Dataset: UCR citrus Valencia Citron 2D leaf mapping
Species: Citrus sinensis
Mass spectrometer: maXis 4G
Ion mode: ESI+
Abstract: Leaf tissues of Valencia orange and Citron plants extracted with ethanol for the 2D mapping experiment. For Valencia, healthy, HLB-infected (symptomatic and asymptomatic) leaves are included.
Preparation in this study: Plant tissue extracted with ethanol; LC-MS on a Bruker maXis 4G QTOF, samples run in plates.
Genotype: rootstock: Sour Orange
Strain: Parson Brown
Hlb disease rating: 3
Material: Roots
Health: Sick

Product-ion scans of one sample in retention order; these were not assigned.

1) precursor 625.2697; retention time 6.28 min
mz                    Relative intensity
622.029               5
369.128               20
368.127               100
246.089               11

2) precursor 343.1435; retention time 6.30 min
mz                    Relative intensity
343.144               56
301.164               5
224.109               57
223.092               16
222.092               100
221.108               53
194.093               5
122.060               10
120.050               6
119.049               47
118.062               8
105.033               82
91.055                16
77.039                5

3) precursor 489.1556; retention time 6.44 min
mz                    Relative intensity
487.165               16
486.155               11
464.869               9
273.064               29
272.055               17
259.088               7
246.082               26
245.080               100
244.061               9
204.071               9
203.071               54
203.031               9
175.038               20
147.041               7

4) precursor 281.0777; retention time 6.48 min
mz                    Relative intensity
276.344               88
269.096               100
260.910               94
234.090               82
230.929               85
228.921               97
216.996               97
196.030               88
175.938               70
167.903               79
152.029               100
111.119               94
97.064                79
90.975                70

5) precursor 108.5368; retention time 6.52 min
mz                    Relative intensity
100.017               8
96.008                27
90.947                16
87.004                100

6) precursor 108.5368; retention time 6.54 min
mz                    Relative intensity
98.512                100
98.487                4
96.008                20
87.004                32
81.070                6

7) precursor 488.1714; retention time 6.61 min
mz                    Relative intensity
488.171               100
471.156               4
470.159               23
274.069               3
273.057               11
272.055               57
272.022               3
245.116               3
245.065               8
244.059               37
183.078               3

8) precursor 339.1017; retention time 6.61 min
mz                    Relative intensity
337.172               9
337.103               100
315.144               10
315.103               12
310.071               10
302.884               12
297.112               10
281.079               13
260.919               9
245.116               18
238.878               9
204.989               12
195.060               9
147.001               9

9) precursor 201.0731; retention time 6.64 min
mz                    Relative intensity
201.073               49
194.993               5
192.888               5
192.065               7
192.027               5
187.063               76
182.176               6
178.058               100
177.785               5
176.978               7
169.053               9
158.969               9
158.147               8
157.044               5

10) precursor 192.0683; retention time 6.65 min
mz                    Relative intensity
192.072               14
190.066               39
189.806               5
187.062               100
181.067               8
179.062               11
178.058               94
173.097               9
169.051               19
160.051               9
159.045               11
156.047               6
146.027               5
126.041               7

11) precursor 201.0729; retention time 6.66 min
mz                    Relative intensity
201.074               22
199.072               6
194.119               5
190.062               5
187.062               61
187.007               9
178.057               100
176.984               4
169.048               13
160.043               5
157.037               5
141.070               5
128.061               6
115.055               5

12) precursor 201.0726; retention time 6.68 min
mz                    Relative intensity
201.073               57
194.990               8
192.068               26
190.215               8
188.066               12
187.063               83
178.058               100
176.978               11
171.042               11
169.053               17
159.052               7
149.035               10
131.028               7
128.948               8

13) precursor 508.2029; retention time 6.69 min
mz                    Relative intensity
404.157               5
395.655               10
395.153               22
291.106               17
285.109               28
282.100               5
268.103               9
267.099               100
265.084               5
245.117               12

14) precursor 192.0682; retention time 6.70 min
mz                    Relative intensity
190.062               19
188.103               13
187.062               78
185.055               14
182.056               17
180.056               13
179.055               26
178.057               100
162.036               12
156.080               13
149.032               25
148.032               11
147.016               15
135.042               11

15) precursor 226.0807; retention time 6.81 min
mz                    Relative intensity
213.053               28
212.071               15
203.065               26
201.055               19
187.077               19
187.035               22
184.971               31
175.037               100
166.967               14
162.006               15
160.991               15
159.048               14
138.965               13
128.021               15

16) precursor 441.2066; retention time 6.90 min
mz                    Relative intensity
441.202               100
310.150               26
309.150               17
255.107               19
229.088               32
215.074               16
203.070               46
189.054               35
177.055               18
173.062               16
159.079               15
145.064               49
141.070               15
131.050               16

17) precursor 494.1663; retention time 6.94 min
mz                    Relative intensity
494.166               100
492.189               15
491.176               6
372.012               4
273.063               7
269.079               4
267.098               10
266.089               16
265.082               80
264.071               5
254.123               5
252.069               5
251.070               31
244.063               5

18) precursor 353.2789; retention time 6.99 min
mz                    Relative intensity
349.063               65
330.895               34
310.112               33
297.172               40
279.165               59
273.134               34
253.085               100
248.943               37
233.073               61
179.029               41
159.116               40
140.086               38
82.078                37
81.069                46

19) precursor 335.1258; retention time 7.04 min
mz                    Relative intensity
335.125               100
308.904               8
281.159               4
231.101               19
231.072               4
229.089               4
223.915               4
205.016               4
190.054               5
189.055               48
173.995               4
145.068               4
133.061               5
131.046               4

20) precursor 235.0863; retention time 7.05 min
mz                    Relative intensity
235.087               50
231.936               14
226.087               25
214.069               12
212.069               49
203.065               100
200.097               12
196.052               11
193.977               13
184.040               32
175.035               73
166.023               11
153.073               13
145.064               10

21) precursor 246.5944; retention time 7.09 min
mz                    Relative intensity
243.095               30
241.931               31
241.046               58
235.086               31
234.070               35
201.064               27
192.062               64
189.053               100
187.025               29
168.096               31
167.087               35
159.045               35
124.091               31
99.041                55

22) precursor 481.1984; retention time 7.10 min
mz                    Relative intensity
481.197               100
460.135               9
456.097               6
446.055               9
400.356               8
358.877               7
269.074               6
265.080               38
251.067               28
240.104               9
203.108               6
175.041               8
105.035               7
91.055                9

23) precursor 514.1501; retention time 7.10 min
mz                    Relative intensity
514.150               100
512.185               4
511.366               8
472.182               5
471.173               10
400.851               5
325.091               4
297.126               4
274.066               5
273.062               41
272.053               49
244.061               35
229.086               10
175.044               5

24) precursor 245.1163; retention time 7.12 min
mz                    Relative intensity
245.116               100
241.159               6
230.938               7
215.029               7
213.142               7
213.088               6
205.195               18
191.946               6
189.054               17
170.965               7
160.048               6
152.948               5
135.115               5
131.052               11

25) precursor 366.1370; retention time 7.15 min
mz                    Relative intensity
366.142               41
354.982               10
337.066               17
295.031               9
266.068               29
265.069               23
264.066               100
264.036               14
234.027               11
233.046               38
233.022               9
218.025               26
216.067               10
105.070               9

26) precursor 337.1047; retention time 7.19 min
mz                    Relative intensity
337.108               100
335.129               14
312.927               18
303.088               8
301.969               9
294.921               12
282.067               10
270.118               9
268.954               8
229.099               10
195.055               19
177.042               8
175.149               8
81.069                8

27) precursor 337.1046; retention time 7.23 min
mz                    Relative intensity
337.102               100
326.909               16
323.692               29
314.678               15
312.130               15
308.903               20
267.053               17
219.055               14
202.162               14
195.052               18
178.046               16
149.130               15
147.114               14
132.096               15

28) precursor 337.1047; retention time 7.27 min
mz                    Relative intensity
337.106               100
323.687               10
323.187               10
315.106               11
283.108               11
273.159               18
272.890               12
248.147               12
246.126               10
195.057               25
177.047               14
163.026               14
147.117               17
119.090               11

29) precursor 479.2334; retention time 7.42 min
mz                    Relative intensity
477.141               11
359.181               19
358.184               40
355.134               15
335.254               23
269.081               17
264.074               12
252.079               12
251.070               19
241.130               17
240.137               100
222.129               27
105.069               40
105.036               14

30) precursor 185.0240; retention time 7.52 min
mz                    Relative intensity
182.053               20
179.030               14
173.091               9
171.061               8
170.040               100
162.919               9
161.975               10
161.034               33
152.034               13
143.023               14
120.985               11
116.998               12
102.972               12
95.085                13

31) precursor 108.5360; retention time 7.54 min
mz                    Relative intensity
98.512                100
97.515                10
97.027                10
96.517                8
89.512                9
87.002                37

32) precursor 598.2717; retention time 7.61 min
mz                    Relative intensity
478.218               20
477.219               55
357.168               36
356.165               100
288.081               14
241.148               6
240.138               20
238.123               17
237.117               10
234.127               8
222.129               12
222.091               7
220.107               7
116.062               6

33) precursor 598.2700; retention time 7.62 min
mz                    Relative intensity
479.216               13
478.223               41
477.218               100
357.167               32
356.165               57
257.078               14
240.105               14
238.124               33
223.088               11
222.091               28
220.115               14
210.128               15
119.049               10
105.034               17

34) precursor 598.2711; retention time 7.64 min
mz                    Relative intensity
478.216               56
477.220               100
356.164               80
328.169               17
256.133               31
240.133               15
239.123               27
238.123               75
222.089               77
220.111               21
210.123               30
119.051               19
105.070               23
105.033               15

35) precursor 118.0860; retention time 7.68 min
mz                    Relative intensity
118.085               100
96.938                5

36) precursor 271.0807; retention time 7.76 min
mz                    Relative intensity
271.083               100
263.075               6
262.073               27
225.092               7
223.948               6
190.817               7
183.081               11
167.022               6
164.009               9
155.083               10
146.171               6
131.050               6
95.087                6
85.099                6

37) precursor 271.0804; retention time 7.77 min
mz                    Relative intensity
271.080               100
268.095               7
263.077               13
262.075               72
235.044               7
211.074               20
210.065               23
197.096               10
177.048               28
168.044               9
166.054               9
165.073               12
159.040               8
155.086               15

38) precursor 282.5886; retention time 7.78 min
mz                    Relative intensity
280.086               35
272.083               7
271.081               100
262.075               31

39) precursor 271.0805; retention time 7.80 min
mz                    Relative intensity
271.081               100
268.945               4
262.075               21
248.036               5
210.065               9
206.073               3
197.087               3
182.068               4
177.167               4
177.108               4
177.071               6
177.047               6
168.040               3
159.042               3

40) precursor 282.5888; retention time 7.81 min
mz                    Relative intensity
280.086               37
272.084               7
271.080               100
262.075               31
210.067               5

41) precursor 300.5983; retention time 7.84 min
mz                    Relative intensity
289.090               100
280.088               37
271.081               22
265.061               4
262.073               10
243.098               7
168.045               4

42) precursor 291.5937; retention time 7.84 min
mz                    Relative intensity
289.090               100
280.089               37
271.080               31
265.088               16
262.075               52
261.043               13
211.076               20
210.065               20
193.072               17
189.053               17
177.047               22
168.045               19
165.074               17
155.085               13

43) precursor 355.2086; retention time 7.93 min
mz                    Relative intensity
339.091               24
323.191               64
314.179               41
295.175               30
272.156               39
251.080               56
233.071               100
177.040               41
172.028               23
159.116               19
159.033               21
147.119               23
135.116               22
112.990               40

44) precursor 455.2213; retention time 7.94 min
mz                    Relative intensity
347.126               17
333.110               24
309.151               60
283.136               17
253.161               18
229.083               28
203.069               27
189.053               100
177.050               26
163.145               21
159.080               43
131.048               30
129.065               16
128.062               17

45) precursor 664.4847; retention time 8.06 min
mz                    Relative intensity
379.219               6
346.243               11
345.240               100
243.172               25
163.148               7
125.057               11
81.031                8

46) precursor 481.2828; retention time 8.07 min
mz                    Relative intensity
429.149               28
428.151               38
379.218               58
337.272               26
243.117               24
243.080               24
242.116               100
235.083               24
200.071               32
195.053               24
163.152               18
159.034               20
107.084               21
81.069                31

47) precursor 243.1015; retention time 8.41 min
mz                    Relative intensity
243.105               100
230.934               32
210.068               20
189.054               72
187.035               23
187.002               18
177.047               20
175.034               18
173.057               18
159.046               21
149.078               20
147.119               20
131.047               26
82.015                19

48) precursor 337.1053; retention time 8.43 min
mz                    Relative intensity
337.104               100
328.853               9
324.163               11
320.289               11
319.285               16
315.188               17
310.045               9
300.159               12
299.889               11
287.086               12
229.018               9
188.152               8
178.998               8
151.095               15

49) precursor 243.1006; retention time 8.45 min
mz                    Relative intensity
243.104               100
218.030               14
201.054               20
191.942               15
189.058               58
173.063               13
162.047               17
160.021               15
159.077               12
159.035               20
159.005               11
139.048               13
132.051               22
131.049               30

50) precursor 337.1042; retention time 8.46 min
mz                    Relative intensity
337.104               100
325.117               11
324.025               11
322.918               10
312.927               14
311.917               16
266.055               12
243.152               14
237.086               11
219.171               10
177.127               13
171.040               11
98.986                12
89.056                13

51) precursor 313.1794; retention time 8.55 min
mz                    Relative intensity
313.183               65
299.906               8
297.199               14
258.119               16
257.121               51
215.073               17
215.015               14
201.060               19
189.054               100
187.078               11
161.059               10
157.064               12
155.035               9
133.087               12

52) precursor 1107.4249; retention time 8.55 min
mz                    Relative intensity
556.223               7
555.221               36
554.218               100
338.103               18
310.108               7

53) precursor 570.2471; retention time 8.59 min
mz                    Relative intensity
570.252               100
552.235               4
519.785               3
503.184               7
502.180               5
426.840               5
355.137               3
354.134               11
345.238               5
326.140               14
286.069               4
278.090               3
258.071               3
229.085               4

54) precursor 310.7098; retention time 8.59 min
mz                    Relative intensity
309.127               26
308.711               33
299.203               18
297.199               45
296.696               100
287.702               17
279.082               19
259.162               32
250.157               19
194.095               19
191.057               20
173.059               21
155.086               19
97.994                17

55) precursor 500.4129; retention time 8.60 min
mz                    Relative intensity
500.411               100
470.165               7
445.813               7
442.381               7
427.365               8
410.373               6
260.096               12
259.097               57
243.101               24
228.091               7
219.126               7
219.086               8
189.055               19
175.038               6

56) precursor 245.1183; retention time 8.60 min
mz                    Relative intensity
243.096               19
230.921               19
221.149               56
215.064               27
212.145               26
205.108               21
191.061               19
189.052               100
187.045               32
186.060               23
179.040               20
170.965               23
162.003               27
131.050               75

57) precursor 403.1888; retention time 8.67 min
mz                    Relative intensity
403.187               100
400.375               8
370.851               12
358.358               8
358.047               9
336.882               7
313.838               7
304.189               7
273.096               10
263.068               8
241.921               9
195.049               7
190.127               8
159.115               7

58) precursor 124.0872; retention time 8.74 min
mz                    Relative intensity
124.089               100
84.962                32

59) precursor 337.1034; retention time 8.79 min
mz                    Relative intensity
337.105               100
325.685               15
319.348               15
312.236               12
312.095               14
306.185               17
302.897               12
294.915               14
292.897               15
246.210               14
231.033               12
217.036               15
179.154               14
147.080               14

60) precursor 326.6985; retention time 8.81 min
mz                    Relative intensity
324.189               50
315.194               54
306.686               60
306.186               61
300.138               47
287.685               48
273.122               39
259.094               49
195.053               100
173.099               40
159.032               54
157.102               43
102.052               38
95.084                75

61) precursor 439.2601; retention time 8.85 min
mz                    Relative intensity
428.160               5
421.188               9
418.689               6
418.186               18
410.677               7
410.191               17
409.691               47
409.185               100
407.869               5
403.195               17
396.154               5
279.100               5
121.099               5
107.085               5

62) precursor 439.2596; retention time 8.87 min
mz                    Relative intensity
420.693               12
418.699               24
418.184               11
410.189               11
409.690               42
409.184               100
403.188               27
371.176               8
369.098               10
350.402               8
340.370               8
337.201               17
335.119               11
217.048               10

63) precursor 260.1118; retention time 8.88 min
mz                    Relative intensity
243.107               27
237.095               34
229.052               43
228.091               100
217.085               40
217.049               84
215.103               24
208.052               22
206.052               23
205.048               43
205.024               25
201.049               25
189.056               41
177.051               33

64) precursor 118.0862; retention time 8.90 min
mz                    Relative intensity
118.121               14
118.085               100
118.058               5
118.008               11
117.975               7
117.961               12
116.971               5

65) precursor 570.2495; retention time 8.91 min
mz                    Relative intensity
570.248               100
568.228               3
502.185               4
355.137               5
354.134               36
327.147               5
326.139               18
324.088               3
296.059               2
286.071               3
283.083               3
268.061               5
258.078               4
256.058               4

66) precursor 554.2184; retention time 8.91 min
mz                    Relative intensity
554.218               100
538.500               9
536.210               8
474.266               7
464.834               10
434.813               7
340.115               10
338.102               65
311.110               18
310.106               31
305.109               7
267.044               9
250.943               7
145.064               7

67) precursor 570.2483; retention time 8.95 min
mz                    Relative intensity
570.249               100
568.228               8
502.186               6
354.135               39
352.120               5
326.140               37
326.098               7
298.065               4
286.070               9
283.084               5
268.062               5
258.074               5
256.064               4
242.045               4

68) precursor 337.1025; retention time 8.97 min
mz                    Relative intensity
337.105               100
335.324               12
335.255               9
335.154               13
315.151               16
285.152               9
279.074               14
233.146               14
229.027               8
225.042               15
177.050               10
175.042               8
171.035               9
108.091               11

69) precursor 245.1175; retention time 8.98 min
mz                    Relative intensity
245.114               100
230.157               9
227.099               9
222.937               9
221.805               10
219.083               12
213.770               11
213.048               8
201.069               9
189.139               9
189.058               44
188.064               8
158.060               10
131.050               10

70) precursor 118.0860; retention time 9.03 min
mz                    Relative intensity
118.086               100
76.934                9

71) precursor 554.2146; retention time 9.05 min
mz                    Relative intensity
554.216               100
431.865               7
427.889               8
422.970               8
414.850               7
387.899               8
357.965               8
340.119               8
339.108               22
338.106               16
325.856               9
310.108               31
229.092               8
166.077               8

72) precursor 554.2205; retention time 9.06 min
mz                    Relative intensity
554.220               100
506.691               10
489.007               10
481.146               12
468.151               9
429.313               9
426.139               9
338.107               40
311.117               13
310.110               22
284.052               12
229.083               10
196.114               11
109.102               8

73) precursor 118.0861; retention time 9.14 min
mz                    Relative intensity
118.085               100
118.028               10
117.979               13
117.961               19
117.072               9

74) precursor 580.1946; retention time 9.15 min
mz                    Relative intensity
580.195               100
349.720               6
339.105               10
338.101               16
324.085               6
322.245               6
310.104               7
295.081               7
286.928               6
284.052               6
274.093               6
259.042               10
243.106               8
175.040               7

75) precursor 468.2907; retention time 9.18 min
mz                    Relative intensity
468.284               77
448.294               21
433.352               17
429.055               16
419.852               18
412.225               62
340.899               15
339.286               39
338.168               23
253.176               22
252.176               100
252.149               39
203.070               16
196.115               53

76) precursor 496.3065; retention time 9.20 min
mz                    Relative intensity
496.302               100
494.482               16
476.430               13
469.790               14
406.365               15
360.779               14
347.120               14
334.167               21
328.194               17
312.911               13
252.172               32
251.070               24
242.950               14
169.127               37

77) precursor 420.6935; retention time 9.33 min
mz                    Relative intensity
419.164               9
390.233               8
366.151               23
353.267               14
353.235               10
351.108               8
350.126               55
341.122               100
335.207               15
332.119               34
249.090               8
246.073               9
232.059               11
161.126               12

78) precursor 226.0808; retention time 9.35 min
mz                    Relative intensity
224.150               12
224.081               15
215.061               12
213.144               12
212.133               100
203.134               12
194.125               33
167.019               25
159.049               10
149.015               37
140.995               10
137.131               12
132.003               16
130.998               27

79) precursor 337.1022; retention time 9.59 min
mz                    Relative intensity
337.103               100
335.210               10
314.670               16
299.913               14
292.847               14
291.079               12
263.005               11
212.022               10
205.844               12
203.016               10
200.935               18
189.006               13
166.073               11
116.930               12

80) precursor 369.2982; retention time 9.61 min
mz                    Relative intensity
369.295               100
366.940               6
358.234               7
357.228               6
326.962               10
319.895               7
319.189               8
315.906               8
312.902               8
282.912               8
265.134               9
262.921               10
255.128               8
205.193               11

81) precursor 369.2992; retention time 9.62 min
mz                    Relative intensity
369.299               100
343.836               6
339.077               6
337.406               9
318.875               7
316.895               6
294.879               6
291.856               6
288.880               6
261.908               6
238.101               7
212.990               6
165.000               6
79.055                6

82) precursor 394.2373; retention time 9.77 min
mz                    Relative intensity
380.339               7
370.893               12
358.356               10
354.771               8
331.048               9
326.107               9
318.889               11
297.928               13
283.902               8
275.110               9
219.998               11
154.092               8
121.028               100
113.001               8

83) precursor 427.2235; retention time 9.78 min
mz                    Relative intensity
427.223               100
404.181               17
403.131               17
395.266               14
395.040               15
392.831               15
365.303               14
348.890               19
329.889               26
308.907               18
296.099               15
283.896               15
160.127               16
142.976               13

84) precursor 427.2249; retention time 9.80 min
mz                    Relative intensity
427.224               100
382.879               8
374.795               11
367.376               8
354.985               7
339.904               10
316.914               7
290.895               6
288.922               17
275.120               10
248.228               12
213.053               8
202.957               8
191.149               12

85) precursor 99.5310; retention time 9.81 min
mz                    Relative intensity
98.007                90
97.009                87
88.022                77
77.999                100

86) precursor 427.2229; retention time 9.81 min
mz                    Relative intensity
427.223               100
390.849               4
381.800               4
364.846               5
358.142               4
351.085               4
321.374               4
268.989               4
262.074               4
259.097               7
251.079               4
189.070               4
105.031               4
85.097                5

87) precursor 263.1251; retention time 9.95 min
mz                    Relative intensity
261.125               14
252.117               39
249.115               27
240.108               41
231.105               58
222.101               25
210.072               10
187.052               12
186.056               36
186.024               10
178.047               10
177.049               100
168.044               54
159.038               26

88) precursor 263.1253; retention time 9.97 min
mz                    Relative intensity
261.127               27
252.118               34
249.113               47
240.111               83
231.106               100
222.100               37
222.072               21
205.016               13
187.052               22
186.054               31
177.050               81
168.044               58
159.035               48
150.036               19

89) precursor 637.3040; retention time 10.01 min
mz                    Relative intensity
637.308               100
592.267               10
582.254               17
581.281               17
581.239               38
526.188               28
525.183               12
413.266               10
393.093               26
391.818               12
379.263               19
339.082               9
337.020               48
239.041               10

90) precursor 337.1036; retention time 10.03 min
mz                    Relative intensity
337.100               58
335.183               100
308.174               10
288.913               11
284.871               14
281.177               10
280.832               9
261.062               22
241.215               16
226.089               12
203.026               13
199.054               9
185.010               22
141.029               11

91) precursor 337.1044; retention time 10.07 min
mz                    Relative intensity
337.103               100
335.223               30
335.179               56
332.225               20
331.217               40
310.861               10
303.227               14
294.734               14
294.234               9
280.321               9
242.219               13
203.019               14
123.010               13
78.986                8
